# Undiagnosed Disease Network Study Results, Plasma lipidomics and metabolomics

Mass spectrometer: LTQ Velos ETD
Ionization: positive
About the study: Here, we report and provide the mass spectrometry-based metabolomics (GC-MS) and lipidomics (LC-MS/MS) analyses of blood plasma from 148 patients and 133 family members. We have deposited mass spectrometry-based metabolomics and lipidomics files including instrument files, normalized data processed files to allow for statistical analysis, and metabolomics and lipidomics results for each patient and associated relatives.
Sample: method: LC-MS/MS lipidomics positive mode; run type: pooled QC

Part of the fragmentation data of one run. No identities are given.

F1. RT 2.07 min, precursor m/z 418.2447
127.142 10
271.227 8
275.203 12
280.996 6
293.272 7
319.189 7
331.122 11
359.342 19
373.439 9
375.398 8
383.320 22
384.332 12
401.309 100
402.237 63

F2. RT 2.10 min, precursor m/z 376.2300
97.070 12
99.044 26
113.064 12
115.080 5
141.088 5
157.023 49
169.176 7
246.256 5
299.169 6
313.140 7
331.148 7
341.121 47
358.282 19
359.178 100

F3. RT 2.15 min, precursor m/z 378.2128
97.100 46
99.090 60
109.130 22
111.115 39
113.016 39
115.068 51
123.111 40
137.154 18
141.062 32
157.059 50
248.148 36
343.230 34
360.093 77
361.137 100

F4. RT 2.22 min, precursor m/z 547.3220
417.345 28
427.238 11
449.112 19
459.292 8
471.292 9
487.273 15
489.269 14
503.416 10
511.350 11
512.388 34
529.183 100
530.206 72
536.347 10
538.772 12

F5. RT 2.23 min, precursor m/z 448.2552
97.040 13
99.076 14
109.100 10
112.988 14
115.041 12
123.016 14
141.142 12
157.075 13
169.049 29
318.214 29
371.271 16
403.243 9
413.189 30
431.235 100

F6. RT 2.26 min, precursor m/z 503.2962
264.285 12
357.103 15
371.214 11
415.185 19
443.256 22
445.166 22
457.212 16
458.400 13
459.282 12
468.287 19
484.103 12
485.282 100
486.206 76
494.746 16

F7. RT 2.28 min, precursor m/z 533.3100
343.276 8
345.299 6
403.238 17
435.199 7
473.231 15
473.995 7
475.055 19
487.445 5
489.370 7
498.370 13
515.307 49
516.268 34
524.890 44
533.314 100

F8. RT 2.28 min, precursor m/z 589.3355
97.065 5
111.081 4
113.059 4
123.042 14
123.081 5
181.084 7
195.100 5
197.079 6
299.136 3
311.144 5
322.356 4
343.166 100
464.218 15
465.225 9

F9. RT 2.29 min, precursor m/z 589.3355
343.194 39
401.400 14
459.328 46
464.288 31
465.280 15
466.275 14
501.327 27
529.388 29
531.339 17
554.428 39
557.236 22
570.701 15
571.414 100
572.431 48

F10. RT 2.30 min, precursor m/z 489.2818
122.940 8
255.230 7
357.222 10
359.292 11
401.312 11
412.293 8
429.293 9
431.271 13
444.240 9
453.360 15
454.339 12
471.240 75
472.251 66
480.797 100

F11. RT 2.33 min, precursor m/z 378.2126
97.119 40
98.992 57
101.064 23
109.126 19
113.110 51
114.958 39
123.092 33
141.092 24
156.963 51
333.284 21
342.182 15
343.164 30
360.228 68
361.217 100

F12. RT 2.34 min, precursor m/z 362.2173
97.104 16
99.085 19
101.139 9
111.038 9
113.137 17
115.089 13
157.121 15
232.235 10
299.207 8
302.212 8
327.224 13
330.339 9
344.352 34
345.174 100

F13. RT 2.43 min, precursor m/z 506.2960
111.028 13
113.033 15
123.046 16
141.146 12
157.050 26
168.985 10
376.227 26
431.185 12
439.244 16
455.345 11
471.219 44
487.415 18
488.338 68
489.206 100

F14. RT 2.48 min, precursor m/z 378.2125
99.041 100
113.056 66
115.057 69
123.162 51
141.150 37
155.142 19
157.126 42
231.035 17
248.268 86
287.151 19
311.096 16
318.253 24
360.299 90
361.239 94

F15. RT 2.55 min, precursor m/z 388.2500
97.065 3
99.044 3
113.059 4
115.075 5
127.075 5
131.070 3
133.086 100
169.086 5
177.112 34
221.138 6
239.150 2
283.176 6
327.202 6
371.228 51

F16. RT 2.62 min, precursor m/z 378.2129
92.904 41
95.086 45
97.064 75
99.044 100
113.060 68
115.075 60
128.953 51
131.071 48
141.091 50
148.184 38
273.802 39
304.303 40
324.782 43
364.306 44

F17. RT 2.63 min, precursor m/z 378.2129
99.134 74
111.034 24
113.074 27
115.147 52
123.034 36
137.115 22
141.065 27
157.152 31
248.223 27
296.020 41
296.966 36
318.260 32
360.216 100
361.236 69

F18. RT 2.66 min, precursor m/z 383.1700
122.996 42
137.013 55
179.089 19
195.094 23
237.098 16
251.158 18
253.078 100
267.169 23
283.156 15
295.100 59
301.081 71
309.124 35
323.152 34
365.165 60

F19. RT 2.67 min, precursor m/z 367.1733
121.063 6
123.042 30
137.058 11
179.068 6
193.084 8
203.029 13
209.079 6
237.110 22
253.105 9
265.141 10
279.157 8
285.071 9
307.152 7
367.175 100

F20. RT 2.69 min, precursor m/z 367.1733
123.029 17
137.024 15
193.025 7
237.095 46
253.081 13
265.127 10
267.154 8
279.125 12
284.979 30
293.117 12
307.104 27
309.096 10
349.230 22
367.170 100

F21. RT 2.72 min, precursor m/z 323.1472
123.041 27
137.024 22
175.215 18
193.083 52
209.035 61
223.078 27
235.126 34
241.139 11
249.119 21
251.184 15
263.125 100
265.187 20
277.140 20
305.160 88

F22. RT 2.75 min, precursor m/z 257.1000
117.077 1
159.081 1
175.035 1
257.100 100

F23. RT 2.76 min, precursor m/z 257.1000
117.083 21
125.022 8
159.060 83
169.165 11
175.074 69
183.171 9
185.100 8
197.180 11
211.262 45
213.064 16
225.139 13
229.192 12
239.132 100
240.113 14

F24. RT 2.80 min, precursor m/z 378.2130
97.065 72
99.044 100
101.059 37
111.080 47
113.060 41
115.075 34
116.866 33
141.091 56
143.955 30
152.137 30
221.265 34
255.813 31
307.093 31
360.263 52

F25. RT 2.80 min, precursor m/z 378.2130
97.028 50
99.005 62
101.104 25
111.060 29
113.046 46
115.097 41
123.131 35
141.090 31
157.074 34
248.212 44
290.277 28
318.248 26
360.276 88
361.248 100

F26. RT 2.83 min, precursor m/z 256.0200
123.121 15
137.125 17
181.157 21
195.207 58
196.181 41
197.147 24
210.164 22
219.169 13
220.107 16
221.187 12
224.255 14
237.183 86
238.204 91
239.121 100

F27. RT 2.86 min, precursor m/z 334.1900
97.124 22
99.059 21
101.111 17
113.003 17
157.135 16
167.073 12
169.089 27
171.118 11
215.234 13
275.073 14
298.156 14
302.107 11
316.219 38
317.126 100

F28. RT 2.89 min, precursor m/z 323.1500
123.090 10
137.082 5
179.061 7
193.064 9
209.057 14
223.068 7
235.093 12
261.102 5
263.101 32
265.112 12
277.152 10
287.173 10
305.144 80
323.154 100

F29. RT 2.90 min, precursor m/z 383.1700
123.016 22
137.050 20
179.113 14
195.096 13
237.072 11
253.098 44
295.176 33
323.180 37
325.246 74
337.297 21
347.294 18
364.651 19
365.300 100
366.285 11

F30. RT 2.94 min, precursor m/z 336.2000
97.065 87
99.044 69
101.060 71
123.080 94
140.053 53
164.106 62
175.783 52
222.151 73
277.141 68
291.793 79
307.240 44
318.203 100
318.240 76
